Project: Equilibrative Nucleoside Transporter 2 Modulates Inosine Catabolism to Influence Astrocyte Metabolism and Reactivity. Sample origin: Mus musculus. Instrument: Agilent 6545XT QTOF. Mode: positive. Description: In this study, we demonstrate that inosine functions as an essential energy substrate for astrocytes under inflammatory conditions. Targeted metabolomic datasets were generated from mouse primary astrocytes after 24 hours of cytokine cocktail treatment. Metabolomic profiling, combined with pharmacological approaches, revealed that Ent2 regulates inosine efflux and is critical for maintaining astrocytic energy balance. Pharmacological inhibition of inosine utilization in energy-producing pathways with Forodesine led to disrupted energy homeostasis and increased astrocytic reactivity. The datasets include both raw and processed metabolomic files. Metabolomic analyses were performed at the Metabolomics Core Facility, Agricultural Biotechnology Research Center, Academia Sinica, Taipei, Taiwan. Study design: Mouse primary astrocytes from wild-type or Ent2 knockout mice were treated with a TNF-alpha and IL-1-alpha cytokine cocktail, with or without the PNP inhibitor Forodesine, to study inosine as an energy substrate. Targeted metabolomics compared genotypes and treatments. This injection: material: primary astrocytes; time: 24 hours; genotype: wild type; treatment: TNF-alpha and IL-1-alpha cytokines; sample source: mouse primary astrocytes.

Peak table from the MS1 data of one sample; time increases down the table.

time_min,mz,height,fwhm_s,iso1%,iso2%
8.57,902.202,5.0e2,13,-,-
8.58,826.933,3.9e2,7,-,-
8.58,375.097,2.8e2,4,-,-
8.59,73.085,3.8e2,27,-,-
8.59,235.060,3.6e2,17,-,-
8.60,992.219,6.3e2,33,-,-
8.60,992.120,4.9e2,48,-,-
8.60,125.071,2.9e2,4,-,-
8.61,156.961,3.8e2,5,-,-
8.61,100.076,2.5e2,5,-,-
8.61,142.142,2.5e2,5,-,-
8.61,902.020,5.6e2,43,-,-
8.61,992.319,4.7e2,20,-,-
8.61,421.328,3.0e2,4,-,-
8.62,902.109,6.3e2,18,-,-
8.62,827.017,5.4e2,11,-,-
8.63,708.944,4.8e2,8,-,-
8.64,708.874,3.6e2,7,-,-
8.66,200.094,5.4e2,12,-,-
8.66,991.817,3.8e2,4,-,-
8.66,763.402,4.3e2,7,-,-
8.66,129.101,3.8e2,15,-,-
8.66,152.070,3.0e2,3,-,-
8.67,399.346,3.6e2,28,-,-
8.68,111.080,4.6e2,7,-,-
8.68,901.744,4.2e2,2,-,-
8.68,165.054,3.0e2,5,-,-
8.69,992.019,5.6e2,33,-,-
8.71,137.096,3.6e2,3,-,-
8.71,128.070,2.7e2,7,-,-
8.74,153.091,3.3e2,50,-,-
8.76,103.086,5.7e2,86,-,-
8.76,250.987,3.7e2,69,-,-
8.76,421.328,3.3e2,3,-,-
8.77,709.016,3.8e2,3,-,-
8.77,139.075,3.7e2,34,-,-
8.78,251.981,2.9e2,9,-,-
8.79,55.054,5.1e2,65,-,-
8.79,901.746,4.4e2,9,-,-
8.79,109.064,3.1e2,5,-,-
8.81,826.935,5.2e2,13,-,-
8.81,130.159,3.1e2,5,-,-
8.81,155.069,3.0e2,10,-,-
8.82,79.054,3.0e2,7,-,-
8.83,375.097,3.1e2,6,-,-
8.86,107.086,2.3e2,5,-,-
8.86,119.087,2.7e2,6,-,-
8.87,205.035,3.5e2,31,-,-
8.89,763.322,4.2e2,6,-,-
8.89,114.092,3.3e2,4,-,-
8.90,142.142,3.1e2,4,-,-
8.91,991.818,4.4e2,8,-,-
8.91,261.191,3.8e2,5,-,-
8.91,109.064,3.1e2,7,-,-
8.92,174.160,1.2e3,14,-,-
8.92,91.054,4.7e2,31,-,-
8.92,826.934,4.7e2,8,-,-
8.92,902.202,4.1e2,12,-,-
8.92,105.103,2.7e2,3,-,-
8.95,707.261,5.3e2,17,-,-
8.95,991.918,5.0e2,46,-,-
8.96,212.094,5.8e2,201,-,-
8.96,143.154,2.7e2,3,-,-
8.96,901.837,6.5e2,7,-,-
8.97,901.929,5.6e2,39,-,-
8.97,116.071,3.5e2,5,-,-
8.98,79.054,3.6e2,6,-,-
8.99,125.071,3.7e2,4,-,-
9.00,275.207,1.0e3,8,-,-
9.00,127.074,3.6e2,24,-,-
9.00,401.150,3.4e2,5,-,-
9.01,128.070,3.3e2,19,-,-
9.01,165.054,2.9e2,5,-,-
9.02,111.080,4.9e2,6,-,-
9.02,901.746,4.4e2,5,-,-
9.03,143.154,2.6e2,4,-,-
9.03,826.767,2.5e2,5,-,-
9.04,263.145,1.0e3,22,-,-
9.05,763.324,4.2e2,5,-,-
9.06,107.086,3.0e2,7,-,-
9.06,400.648,7.3e2,10,-,-
9.07,84.045,3.3e2,2,-,-
9.08,138.951,2.8e2,6,-,-
9.11,156.961,3.7e2,19,-,-
9.14,175.118,2.6e2,3,-,-
9.16,139.075,3.8e2,19,-,-
9.16,109.064,3.4e2,8,-,-
9.16,119.087,2.6e2,5,-,-
9.16,399.346,3.1e2,7,-,-
9.16,130.159,2.9e2,3,-,-
9.17,165.054,2.9e2,5,-,-
9.19,992.018,3.4e2,3,-,-
9.19,125.071,3.1e2,5,-,-
9.19,100.076,2.8e2,9,-,-
9.20,124.076,2.9e2,4,-,-
9.21,130.141,4.2e2,48,-,-
9.21,137.097,3.4e2,3,-,-
9.22,84.045,2.8e2,4,-,-
9.24,165.054,2.7e2,4,-,-
9.25,73.085,3.6e2,8,-,-
9.26,1112.817,3.4e2,3,-,-
9.27,551.326,6.2e2,20,-,-
9.28,79.054,3.3e2,14,-,-
9.28,111.044,2.7e2,3,-,-
9.30,252.163,1.2e3,7,27,-
9.31,137.096,3.3e2,2,-,-
9.31,250.986,3.2e2,6,-,-
9.31,125.071,2.8e2,4,-,-
9.33,205.035,4.6e2,66,-,-
9.34,222.112,7.2e2,256,-,-
9.34,122.096,3.1e2,5,-,-
9.35,84.045,3.3e2,12,-,-
9.36,111.080,4.7e2,20,-,-
9.37,421.327,2.8e2,9,-,-
9.37,100.075,2.5e2,9,-,-
9.38,138.951,2.7e2,4,-,-
9.39,130.159,3.5e2,5,-,-
9.40,544.877,5.8e2,5,-,-
9.41,127.075,3.3e2,8,-,-
9.41,109.064,4.6e2,8,-,-
9.42,79.054,3.6e2,12,-,-
9.42,155.069,3.1e2,4,-,-
9.44,411.673,3.3e2,6,-,-
9.45,330.231,1.2e3,44,-,-
9.45,137.097,3.8e2,6,-,-
9.46,116.071,3.1e2,9,-,-
9.46,182.081,3.3e2,14,-,-
9.51,128.070,3.6e2,10,-,-
9.54,112.076,3.0e2,4,-,-
9.55,200.094,4.3e2,4,-,-
9.55,109.064,4.2e2,20,-,-
9.55,153.091,3.5e2,38,-,-
9.56,250.986,3.6e2,10,-,-
9.59,82.914,6.1e2,411,-,-
9.60,122.096,2.8e2,4,-,-
9.61,127.074,3.6e2,9,-,-
9.62,70.065,4.2e2,50,-,-
9.62,124.076,3.2e2,6,-,-
9.64,78.984,1.0e3,167,-,-
9.65,79.054,3.0e2,8,-,-
9.66,139.075,3.3e2,17,-,-
9.66,183.101,2.7e2,5,-,-
9.66,119.088,2.4e2,3,-,-
9.67,111.080,5.6e2,8,-,-
9.67,165.054,2.7e2,2,-,-
9.69,103.086,4.1e2,16,-,-
9.69,155.069,3.6e2,27,-,-
9.70,107.086,3.5e2,3,-,-
9.74,128.070,4.2e2,5,-,-
9.74,138.951,2.9e2,5,-,-
9.75,375.097,3.6e2,68,-,-
9.75,91.054,5.2e2,53,-,-
9.75,127.074,3.8e2,55,-,-
9.75,123.116,3.0e2,7,-,-
9.76,152.070,3.3e2,10,-,-
9.77,55.054,4.2e2,13,-,-
9.77,130.159,3.1e2,15,-,-
9.78,79.054,3.7e2,3,-,-
9.78,137.096,3.2e2,14,-,-
9.79,107.086,3.0e2,2,-,-
9.79,100.075,2.9e2,3,-,-
9.80,250.986,3.2e2,14,-,-
9.84,84.045,4.0e2,3,-,-
9.85,153.091,4.0e2,19,-,-
9.85,288.087,2.7e2,4,-,-
9.87,111.080,4.7e2,11,-,-
9.87,130.141,3.4e2,12,-,-
9.89,79.054,3.3e2,17,-,-
9.90,109.064,4.7e2,3,-,-
9.92,100.075,3.4e2,5,-,-
9.92,130.159,3.4e2,8,-,-
9.92,413.264,2.9e2,5,-,-
9.95,200.094,4.6e2,11,-,-
9.95,430.160,3.2e2,9,-,-
9.96,137.096,3.7e2,12,-,-
9.98,139.075,3.5e2,16,-,-
9.99,399.346,4.5e2,66,-,-
9.99,129.102,2.4e2,3,-,-
10.01,128.070,4.0e2,10,-,-
10.02,250.986,3.8e2,10,-,-
10.03,55.054,3.4e2,2,-,-
10.04,320.873,2.8e2,8,-,-
10.05,156.961,5.3e2,133,-,-
10.08,123.117,3.3e2,5,-,-
10.08,124.077,2.7e2,3,-,-
10.09,112.076,2.8e2,5,-,-
10.09,200.095,2.7e2,2,-,-
10.10,125.071,3.4e2,16,-,-
10.10,55.054,3.2e2,3,-,-
10.11,111.080,4.6e2,6,-,-
10.11,130.141,3.9e2,8,-,-
10.11,155.069,3.6e2,29,-,-
10.11,250.986,3.6e2,13,-,-
10.11,121.065,3.3e2,4,-,-
10.11,375.097,3.1e2,4,-,-
10.12,123.054,2.9e2,3,-,-
10.12,413.264,2.7e2,3,-,-
10.15,100.075,3.2e2,5,-,-
10.17,243.218,5.4e2,33,-,-
10.18,152.070,3.0e2,2,-,-
